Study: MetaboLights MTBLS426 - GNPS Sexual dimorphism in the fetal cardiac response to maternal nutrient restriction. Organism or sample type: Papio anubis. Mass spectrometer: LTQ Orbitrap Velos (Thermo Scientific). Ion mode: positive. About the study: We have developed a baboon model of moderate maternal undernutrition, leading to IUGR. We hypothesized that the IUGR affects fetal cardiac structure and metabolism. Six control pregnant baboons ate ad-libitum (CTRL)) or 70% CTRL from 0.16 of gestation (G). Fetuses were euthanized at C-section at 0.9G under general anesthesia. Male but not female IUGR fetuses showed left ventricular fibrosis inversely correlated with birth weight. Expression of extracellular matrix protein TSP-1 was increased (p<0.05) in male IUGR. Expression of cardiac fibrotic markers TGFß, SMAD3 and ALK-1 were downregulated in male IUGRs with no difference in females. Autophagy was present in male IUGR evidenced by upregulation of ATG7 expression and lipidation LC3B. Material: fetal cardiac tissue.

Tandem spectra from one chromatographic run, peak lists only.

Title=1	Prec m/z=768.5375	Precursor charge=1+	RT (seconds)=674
102.0911 -> 3
166.1590 -> 3
184.0732 -> 6
184.1695 -> 39
285.1811 -> 2
302.1953 -> 5
367.2618 -> 1
385.2695 -> 19
467.3479 -> 25
628.4152 -> 2
668.4473 -> 12
768.5358 -> 100
//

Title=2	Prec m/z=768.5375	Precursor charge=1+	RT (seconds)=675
184.1099 -> 25
385.2571 -> 19
467.3859 -> 100
585.4155 -> 5
627.6622 -> 28
628.5870 -> 4
668.5488 -> 28
//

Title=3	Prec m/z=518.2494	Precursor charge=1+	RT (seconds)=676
322.0937 -> 7
346.4132 -> 11
347.2646 -> 9
377.2453 -> 57
395.9210 -> 7
405.2502 -> 8
421.3412 -> 12
425.8482 -> 11
437.3594 -> 8
441.3821 -> 53
449.3521 -> 7
451.2379 -> 7
455.2194 -> 25
457.3403 -> 40
458.4214 -> 12
469.3490 -> 11
474.2060 -> 17
482.3545 -> 7
483.3620 -> 18
500.4228 -> 100
501.2565 -> 52
509.4326 -> 7
//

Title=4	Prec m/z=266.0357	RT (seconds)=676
93.0577 -> 5
117.1214 -> 5
134.0331 -> 6
137.8210 -> 5
223.9781 -> 29
224.9788 -> 82
225.0093 -> 41
243.0200 -> 100
261.0304 -> 40
//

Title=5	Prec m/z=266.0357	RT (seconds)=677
206.1011 -> 4
220.1394 -> 4
225.0919 -> 75
226.0009 -> 3
243.0502 -> 100
244.0647 -> 4
248.2308 -> 10
249.1293 -> 3
261.0349 -> 13
//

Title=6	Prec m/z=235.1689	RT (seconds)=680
80.9692 -> 4
103.0148 -> 3
118.1187 -> 13
121.1182 -> 4
137.0853 -> 5
145.1054 -> 4
149.1179 -> 7
161.0756 -> 4
175.1134 -> 7
177.0630 -> 4
179.1508 -> 28
193.2224 -> 3
193.8366 -> 6
199.0785 -> 4
207.1729 -> 6
208.1958 -> 3
213.1071 -> 13
217.2724 -> 100
//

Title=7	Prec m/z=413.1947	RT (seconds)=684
111.0435 -> 9
113.1083 -> 4
119.0850 -> 6
121.8724 -> 4
133.0647 -> 100
226.8714 -> 5
227.0434 -> 5
230.1953 -> 5
231.1644 -> 4
279.1203 -> 5
292.1432 -> 5
301.1396 -> 7
357.3093 -> 5
//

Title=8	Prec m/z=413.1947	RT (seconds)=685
119.1041 -> 7
133.0323 -> 20
235.2648 -> 4
269.2328 -> 10
279.1774 -> 100
326.3180 -> 6
327.8899 -> 4
353.4262 -> 12
367.3236 -> 4
369.1773 -> 3
371.0957 -> 4
377.2822 -> 5
395.3224 -> 29
396.4757 -> 10
403.2677 -> 3
404.8934 -> 6
//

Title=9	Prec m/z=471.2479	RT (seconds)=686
237.2077 -> 8
248.0714 -> 12
320.3845 -> 9
328.1682 -> 10
358.4327 -> 11
371.4489 -> 29
377.7029 -> 52
389.1499 -> 10
393.0827 -> 9
400.6863 -> 15
405.3403 -> 34
409.0250 -> 11
411.2883 -> 37
413.4163 -> 16
427.4811 -> 25
428.2267 -> 11
429.3672 -> 27
448.8553 -> 17
450.9380 -> 24
453.3792 -> 38
454.5252 -> 100
463.4087 -> 15
//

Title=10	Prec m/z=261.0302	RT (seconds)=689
99.0415 -> 5
135.1203 -> 3
139.0358 -> 3
143.1256 -> 3
147.1124 -> 4
151.1005 -> 5
165.2116 -> 12
177.1795 -> 12
187.2275 -> 9
193.1009 -> 18
201.0563 -> 29
202.9120 -> 10
216.0059 -> 4
218.1635 -> 4
219.0693 -> 41
220.1004 -> 7
225.2419 -> 11
229.1563 -> 4
243.2492 -> 100
244.2353 -> 5
//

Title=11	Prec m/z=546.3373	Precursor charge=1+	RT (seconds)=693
124.1119 -> 35
170.1537 -> 100
302.1958 -> 22
407.2896 -> 11
425.3003 -> 68
456.3179 -> 5
457.3268 -> 42
485.3215 -> 7
546.3379 -> 18
//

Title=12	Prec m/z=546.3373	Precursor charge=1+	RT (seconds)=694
170.1611 -> 32
361.3223 -> 7
388.3998 -> 4
405.3908 -> 6
407.3908 -> 11
425.3734 -> 74
457.4015 -> 100
467.3250 -> 5
483.4305 -> 24
485.4149 -> 42
488.8815 -> 5
528.4122 -> 6
537.8480 -> 5
//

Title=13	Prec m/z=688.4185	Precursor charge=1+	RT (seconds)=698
184.0363 -> 100
331.3446 -> 4
372.3036 -> 3
459.4874 -> 5
503.5624 -> 8
505.5541 -> 3
530.5618 -> 3
589.1389 -> 7
596.2531 -> 3
629.5038 -> 7
644.6999 -> 4
648.8897 -> 5
653.5386 -> 6
656.4598 -> 4
659.0336 -> 6
660.4946 -> 5
662.3268 -> 4
669.7403 -> 4
670.5932 -> 32
671.7271 -> 13
680.1644 -> 7
//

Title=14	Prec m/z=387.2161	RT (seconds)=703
177.1790 -> 15
197.1295 -> 66
203.1370 -> 27
223.1076 -> 18
235.0645 -> 12
237.0978 -> 57
249.2241 -> 10
251.1389 -> 10
275.3125 -> 11
277.3097 -> 15
279.2167 -> 17
293.2558 -> 13
303.2541 -> 44
327.1451 -> 32
328.0424 -> 29
329.3026 -> 22
331.1912 -> 68
343.2762 -> 15
351.4157 -> 11
355.2076 -> 36
369.2618 -> 100
370.2826 -> 10
//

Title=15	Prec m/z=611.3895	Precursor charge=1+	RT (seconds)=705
184.0960 -> 35
196.2314 -> 11
216.0702 -> 11
228.2399 -> 16
281.1306 -> 8
310.1920 -> 100
355.1901 -> 27
356.2175 -> 32
357.1321 -> 13
385.4327 -> 20
467.4987 -> 18
470.3516 -> 8
511.4251 -> 47
512.4229 -> 8
551.4858 -> 11
572.6392 -> 10
576.8007 -> 11
591.6562 -> 8
593.4897 -> 21
594.3938 -> 11
601.9012 -> 7
602.6066 -> 15
//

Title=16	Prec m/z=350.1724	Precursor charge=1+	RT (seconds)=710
135.9861 -> 100
218.0776 -> 13
256.1490 -> 23
//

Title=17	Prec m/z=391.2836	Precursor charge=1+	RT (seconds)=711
113.1176 -> 26
148.9628 -> 100
167.0021 -> 23
247.0404 -> 3
261.1616 -> 15
271.1961 -> 5
279.1376 -> 74
303.3371 -> 5
341.7869 -> 4
347.0569 -> 6
349.4263 -> 7
350.2305 -> 4
357.3302 -> 3
365.1088 -> 14
366.1520 -> 3
374.2646 -> 3
//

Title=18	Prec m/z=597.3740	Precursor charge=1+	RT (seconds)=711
123.1166 -> 12
182.1537 -> 52
184.0725 -> 4
216.1228 -> 63
242.1386 -> 3
285.1808 -> 17
298.2029 -> 4
304.2369 -> 2
371.8164 -> 2
383.2539 -> 46
472.2612 -> 2
499.2994 -> 6
597.3742 -> 100
//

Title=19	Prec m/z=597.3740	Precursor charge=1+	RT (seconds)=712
159.0659 -> 7
182.1167 -> 68
184.0320 -> 14
216.1589 -> 74
285.2919 -> 22
298.2766 -> 14
299.2711 -> 5
365.3749 -> 7
383.3320 -> 100
384.3693 -> 13
409.3953 -> 8
465.3638 -> 6
496.7868 -> 8
499.4578 -> 52
537.2631 -> 18
538.0761 -> 6
552.9919 -> 7
554.1877 -> 5
565.5139 -> 7
579.4847 -> 16
584.7961 -> 5
588.4658 -> 6
//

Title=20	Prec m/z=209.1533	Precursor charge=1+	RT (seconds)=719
95.0954 -> 14
121.0853 -> 6
135.0573 -> 7
136.9507 -> 5
139.0918 -> 32
149.0153 -> 31
150.1320 -> 11
163.1808 -> 19
166.9436 -> 8
168.0514 -> 11
191.1649 -> 100
192.0470 -> 14
//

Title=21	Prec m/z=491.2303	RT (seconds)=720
202.1198 -> 38
216.2194 -> 26
218.2194 -> 8
250.1938 -> 8
284.0576 -> 18
286.1777 -> 11
384.7674 -> 100
389.0868 -> 12
428.0961 -> 26
429.3163 -> 10
433.3393 -> 31
434.4105 -> 11
435.4287 -> 32
438.7423 -> 11
440.8106 -> 10
446.3747 -> 14
447.1802 -> 69
449.3495 -> 17
458.4265 -> 10
465.1924 -> 9
474.3946 -> 14
482.0184 -> 22
//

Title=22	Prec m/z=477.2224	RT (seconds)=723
285.1913 -> 4
377.8661 -> 17
383.3417 -> 3
414.2809 -> 4
417.1570 -> 4
420.1407 -> 4
421.4450 -> 5
432.9148 -> 4
435.2191 -> 7
459.4940 -> 12
460.2969 -> 100
468.3008 -> 8
469.3065 -> 5
//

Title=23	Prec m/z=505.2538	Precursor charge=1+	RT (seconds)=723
91.9725 -> 4
119.0854 -> 100
133.0646 -> 20
135.0798 -> 13
150.0669 -> 5
185.0945 -> 8
193.0202 -> 4
224.1140 -> 4
235.9529 -> 4
249.0164 -> 4
250.7352 -> 4
273.2105 -> 4
302.8208 -> 4
375.1761 -> 6
376.1742 -> 13
425.7495 -> 4
492.7431 -> 4
502.5122 -> 4
//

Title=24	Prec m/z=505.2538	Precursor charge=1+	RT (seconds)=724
119.0395 -> 3
428.3062 -> 100
429.3579 -> 21
439.1771 -> 3
459.3824 -> 4
460.2857 -> 80
464.4758 -> 7
487.4318 -> 4
488.3964 -> 75
496.3391 -> 4
496.9765 -> 6
//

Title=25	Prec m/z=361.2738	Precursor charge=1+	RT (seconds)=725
110.9336 -> 15
118.9930 -> 20
129.0213 -> 12
151.1153 -> 11
171.1391 -> 35
175.1714 -> 13
197.0416 -> 17
201.2148 -> 18
203.2202 -> 48
215.2296 -> 14
235.0675 -> 12
263.3132 -> 14
269.1992 -> 94
287.2480 -> 29
291.2353 -> 13
301.2029 -> 14
315.0311 -> 14
317.0703 -> 15
329.2343 -> 12
343.2213 -> 100
344.2130 -> 18
352.2542 -> 14
//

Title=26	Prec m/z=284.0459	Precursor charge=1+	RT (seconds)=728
225.0094 -> 38
242.0361 -> 4
243.0198 -> 100
261.0303 -> 38
284.0458 -> 8
//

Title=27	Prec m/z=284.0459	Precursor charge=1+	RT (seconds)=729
97.0814 -> 4
167.1163 -> 4
196.1929 -> 5
200.9225 -> 4
205.7746 -> 4
223.1527 -> 6
224.0084 -> 23
224.9511 -> 55
242.1499 -> 23
243.0818 -> 100
243.9926 -> 7
249.1702 -> 9
260.3109 -> 6
260.9816 -> 30
266.1380 -> 49
267.2672 -> 3
270.8022 -> 11
275.0398 -> 8
284.0437 -> 13
//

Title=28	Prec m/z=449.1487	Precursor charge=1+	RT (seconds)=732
307.0343 -> 5
313.3426 -> 6
337.1209 -> 3
342.8040 -> 6
383.6670 -> 3
393.0728 -> 100
431.2148 -> 12
440.8284 -> 11
//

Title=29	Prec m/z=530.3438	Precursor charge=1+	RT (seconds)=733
183.0613 -> 3
272.2674 -> 3
302.2487 -> 3
385.3214 -> 8
421.4543 -> 3
439.4515 -> 13
453.4799 -> 16
454.3503 -> 5
458.0039 -> 3
467.3886 -> 100
473.3268 -> 4
513.3731 -> 4
521.6474 -> 7
//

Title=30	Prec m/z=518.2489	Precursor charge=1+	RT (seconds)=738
245.2121 -> 6
284.3550 -> 6
318.8303 -> 8
373.3927 -> 9
377.3811 -> 61
413.2804 -> 32
439.8174 -> 6
441.4315 -> 100
442.3379 -> 15
455.4021 -> 6
458.4841 -> 21
469.4084 -> 6
472.2084 -> 16
475.5020 -> 18
482.6867 -> 19
483.4195 -> 8
484.7395 -> 6
487.4183 -> 10
500.4154 -> 77
501.5190 -> 24
509.5708 -> 35
510.4436 -> 18
//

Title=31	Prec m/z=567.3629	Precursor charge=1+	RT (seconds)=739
284.1690 -> 21
285.2379 -> 9
402.3299 -> 4
467.4311 -> 5
485.3335 -> 100
486.3471 -> 16
509.4810 -> 4
516.4551 -> 3
520.6326 -> 3
525.2040 -> 5
549.3521 -> 3
550.3568 -> 3
//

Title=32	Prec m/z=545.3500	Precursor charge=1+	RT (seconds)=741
317.8371 -> 4
329.3653 -> 5
347.6906 -> 4
374.4373 -> 6
385.7672 -> 6
408.3684 -> 4
445.3305 -> 7
472.6879 -> 6
474.3773 -> 6
478.3863 -> 100
479.3160 -> 7
482.3416 -> 11
485.1418 -> 6
498.7030 -> 6
503.0249 -> 21
507.7772 -> 5
515.2745 -> 4
527.3412 -> 13
528.5750 -> 5
534.0207 -> 6
536.8013 -> 16
539.6827 -> 9
//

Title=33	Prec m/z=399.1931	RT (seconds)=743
128.9321 -> 9
184.1691 -> 7
199.0619 -> 7
225.1537 -> 9
227.0847 -> 5
255.1905 -> 20
271.0240 -> 9
273.2489 -> 13
289.2907 -> 5
299.1637 -> 100
339.0541 -> 6
341.3590 -> 11
343.1461 -> 75
355.3540 -> 4
357.1646 -> 20
358.1987 -> 5
363.3141 -> 6
378.2449 -> 6
381.2663 -> 63
382.0255 -> 10
383.7301 -> 6
390.4267 -> 5
//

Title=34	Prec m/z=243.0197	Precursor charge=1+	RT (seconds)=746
143.0277 -> 7
145.0541 -> 5
153.1932 -> 6
159.1044 -> 8
166.9710 -> 3
173.1044 -> 5
183.0978 -> 19
185.2321 -> 4
187.0845 -> 10
189.1923 -> 10
199.1842 -> 6
201.0981 -> 12
202.1671 -> 4
220.0482 -> 11
224.2757 -> 6
225.1155 -> 100
225.9619 -> 6
//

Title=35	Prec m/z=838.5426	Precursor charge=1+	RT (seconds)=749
298.1621 -> 26
341.2660 -> 3
423.4205 -> 22
499.4420 -> 3
581.4672 -> 26
624.5287 -> 13
653.6991 -> 25
706.5894 -> 100
//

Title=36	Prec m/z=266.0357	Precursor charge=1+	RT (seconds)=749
102.8693 -> 3
179.9835 -> 5
223.9773 -> 39
224.9788 -> 100
225.0095 -> 25
243.0196 -> 84
261.0302 -> 27
//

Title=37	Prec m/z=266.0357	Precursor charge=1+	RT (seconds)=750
207.0285 -> 5
224.9945 -> 100
226.0961 -> 5
243.0493 -> 91
244.0580 -> 11
247.2604 -> 14
248.2386 -> 17
249.2966 -> 11
260.9996 -> 15
//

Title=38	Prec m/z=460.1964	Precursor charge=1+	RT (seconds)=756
118.9719 -> 100
120.0484 -> 6
132.9017 -> 12
134.9743 -> 29
151.0430 -> 6
174.1224 -> 5
185.0916 -> 22
198.0842 -> 4
216.0723 -> 17
233.1457 -> 4
265.1288 -> 42
280.2623 -> 4
295.2206 -> 20
323.2240 -> 10
366.1608 -> 88
384.2409 -> 4
401.1277 -> 7
404.2650 -> 3
414.2847 -> 13
415.3524 -> 21
442.3197 -> 6
443.3718 -> 8
//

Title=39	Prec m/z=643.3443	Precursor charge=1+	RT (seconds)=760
123.1167 -> 25
159.0646 -> 4
176.0917 -> 5
216.1227 -> 100
242.1385 -> 4
260.1132 -> 9
274.1294 -> 3
371.2208 -> 4
382.2221 -> 9
389.1919 -> 3
429.2223 -> 46
455.2408 -> 3
643.3433 -> 17
//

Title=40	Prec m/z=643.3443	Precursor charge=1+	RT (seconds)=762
158.9585 -> 3
216.1176 -> 89
242.2112 -> 5
274.2108 -> 8
298.2687 -> 12
371.0975 -> 4
371.7235 -> 3
372.4024 -> 4
382.3585 -> 4
389.3654 -> 6
429.3810 -> 100
474.3676 -> 7
499.5238 -> 4
511.4812 -> 6
581.1613 -> 13
581.9607 -> 4
596.5513 -> 12
624.8201 -> 4
625.8608 -> 4
631.3657 -> 4
634.3515 -> 3
635.3256 -> 3
//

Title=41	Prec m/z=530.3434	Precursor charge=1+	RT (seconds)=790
138.1277 -> 5
153.1512 -> 6
170.1539 -> 100
183.1618 -> 4
286.1648 -> 5
302.1963 -> 8
385.2693 -> 4
421.3060 -> 17
439.3163 -> 26
451.3164 -> 6
453.3328 -> 11
454.3402 -> 8
467.3477 -> 14
530.3427 -> 12
//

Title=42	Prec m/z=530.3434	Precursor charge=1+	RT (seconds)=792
170.0518 -> 10
183.0585 -> 5
421.3470 -> 4
439.3462 -> 31
451.3419 -> 4
453.3690 -> 12
454.4309 -> 8
467.3907 -> 100
//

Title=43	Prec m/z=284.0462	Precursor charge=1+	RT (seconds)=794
225.0093 -> 38
242.0364 -> 4
243.0198 -> 100
261.0302 -> 39
284.0445 -> 4
//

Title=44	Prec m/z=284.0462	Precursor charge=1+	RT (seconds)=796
116.1055 -> 4
123.1289 -> 9
156.0594 -> 10
185.0176 -> 22
186.9873 -> 5
189.1249 -> 4
224.0093 -> 49
224.9933 -> 80
226.0641 -> 29
241.1628 -> 9
242.0623 -> 17
243.0226 -> 94
246.0038 -> 8
252.1788 -> 17
253.7794 -> 4
260.1920 -> 9
261.0991 -> 48
265.3008 -> 5
266.2111 -> 100
267.1581 -> 43
268.0386 -> 4
//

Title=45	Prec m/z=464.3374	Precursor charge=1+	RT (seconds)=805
109.0906 -> 23
131.1337 -> 24
135.0726 -> 20
147.0485 -> 19
159.1737 -> 45
173.1710 -> 47
183.0691 -> 19
187.1863 -> 43
217.2757 -> 34
243.2423 -> 86
255.1979 -> 17
275.1025 -> 27
286.1892 -> 17
303.3189 -> 42
334.8015 -> 39
404.2900 -> 17
420.0819 -> 32
422.1880 -> 21
446.4332 -> 100
447.3835 -> 47
453.4866 -> 24
455.9413 -> 58
//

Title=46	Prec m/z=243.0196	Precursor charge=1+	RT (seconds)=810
98.9749 -> 84
103.1140 -> 27
113.9909 -> 31
131.0255 -> 49
146.8715 -> 28
149.1320 -> 30
153.1148 -> 31
197.1062 -> 29
200.9338 -> 100
201.0084 -> 37
218.9440 -> 58
234.7693 -> 28
//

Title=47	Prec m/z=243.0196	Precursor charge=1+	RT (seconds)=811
158.9694 -> 8
183.0775 -> 36
199.0468 -> 12
201.0358 -> 44
202.1154 -> 16
218.9737 -> 12
220.2032 -> 11
225.0208 -> 100
//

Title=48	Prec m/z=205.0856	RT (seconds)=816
135.1424 -> 4
145.0926 -> 100
149.0812 -> 8
161.1839 -> 7
163.0569 -> 53
164.0156 -> 5
187.1971 -> 26
188.0289 -> 8
//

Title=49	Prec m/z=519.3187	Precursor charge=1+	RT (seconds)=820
100.0754 -> 2
124.1121 -> 1
136.0523 -> 9
170.1536 -> 1
184.0731 -> 9
184.1695 -> 3
185.0767 -> 2
202.1069 -> 1
218.1311 -> 2
302.1964 -> 2
379.2000 -> 3
383.2543 -> 4
419.2304 -> 26
425.3010 -> 1
453.3313 -> 2
456.3194 -> 5
483.3426 -> 11
519.3192 -> 100
//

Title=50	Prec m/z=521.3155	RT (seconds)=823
100.0754 -> 3
102.0670 -> 2
103.0386 -> 5
124.0804 -> 2
124.1116 -> 2
133.0858 -> 14
138.0492 -> 15
170.1526 -> 2
177.1119 -> 5
184.1684 -> 2
202.1084 -> 1
220.1275 -> 3
302.1960 -> 2
381.1967 -> 5
383.2534 -> 7
420.2357 -> 2
421.2280 -> 34
453.3321 -> 2
456.3184 -> 9
483.3420 -> 10
485.3482 -> 2
521.3169 -> 100
//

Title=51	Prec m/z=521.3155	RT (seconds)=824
413.3898 -> 4
422.3577 -> 20
459.1010 -> 100
459.7699 -> 12
483.4296 -> 48
485.5301 -> 6
503.5063 -> 4
512.7576 -> 4
//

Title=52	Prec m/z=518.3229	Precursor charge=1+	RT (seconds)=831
184.0218 -> 76
419.3448 -> 12
483.5047 -> 36
500.3833 -> 100
501.3163 -> 7
//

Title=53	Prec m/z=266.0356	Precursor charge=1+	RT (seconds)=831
90.8814 -> 4
222.9781 -> 6
223.9780 -> 46
224.9787 -> 100
225.0095 -> 36
228.8186 -> 4
243.0199 -> 82
259.0706 -> 4
261.0302 -> 31
//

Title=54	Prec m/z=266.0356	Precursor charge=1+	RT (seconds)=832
161.1089 -> 5
223.1678 -> 4
224.9800 -> 100
237.1845 -> 3
242.9077 -> 92
244.1298 -> 4
247.2172 -> 10
249.1953 -> 4
261.0770 -> 12
//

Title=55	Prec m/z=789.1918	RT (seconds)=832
102.0671 -> 18
124.0809 -> 8
131.0706 -> 3
133.0857 -> 50
177.1118 -> 14
184.0729 -> 100
185.0760 -> 8
//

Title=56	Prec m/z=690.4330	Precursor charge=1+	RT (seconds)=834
183.9883 -> 100
198.9868 -> 4
444.4029 -> 5
549.4723 -> 3
583.5780 -> 5
589.2941 -> 21
590.0280 -> 6
597.9526 -> 33
601.4785 -> 4
614.5280 -> 4
620.5793 -> 5
627.5399 -> 12
630.4725 -> 4
672.4362 -> 25
673.0414 -> 9
673.6490 -> 6
//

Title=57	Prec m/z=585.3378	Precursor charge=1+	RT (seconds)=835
115.0388 -> 3
123.1167 -> 29
133.0858 -> 5
159.0652 -> 5
176.0917 -> 4
202.1074 -> 14
216.1229 -> 100
242.1384 -> 5
298.2011 -> 4
324.2169 -> 14
331.1860 -> 5
371.2177 -> 84
397.2331 -> 5
538.3367 -> 3
585.3374 -> 37
//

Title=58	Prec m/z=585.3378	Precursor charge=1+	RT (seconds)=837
159.0327 -> 4
216.0846 -> 57
298.2077 -> 7
331.2033 -> 4
371.2762 -> 100
453.3438 -> 5
531.4636 -> 7
535.7806 -> 16
538.4458 -> 8
//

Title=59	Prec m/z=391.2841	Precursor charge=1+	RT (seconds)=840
113.1214 -> 18
148.9772 -> 100
166.9698 -> 14
234.2249 -> 4
237.2053 -> 5
261.1157 -> 17
275.2933 -> 6
279.1691 -> 64
284.8106 -> 12
294.3346 -> 3
303.3047 -> 6
347.0576 -> 4
362.3961 -> 5
365.2009 -> 5
373.4308 -> 25
374.6796 -> 6
382.0989 -> 9
//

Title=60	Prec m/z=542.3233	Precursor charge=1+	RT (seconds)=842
184.0206 -> 36
251.7153 -> 4
342.6910 -> 6
352.1684 -> 4
366.8499 -> 4
396.4101 -> 5
401.0196 -> 7
411.0061 -> 7
471.5746 -> 4
482.3686 -> 4
483.9301 -> 5
488.0002 -> 39
492.0612 -> 28
493.0761 -> 16
498.0406 -> 5
507.5164 -> 6
510.1841 -> 4
515.7542 -> 7
520.5330 -> 4
524.4285 -> 100
525.3950 -> 26
533.3076 -> 10
//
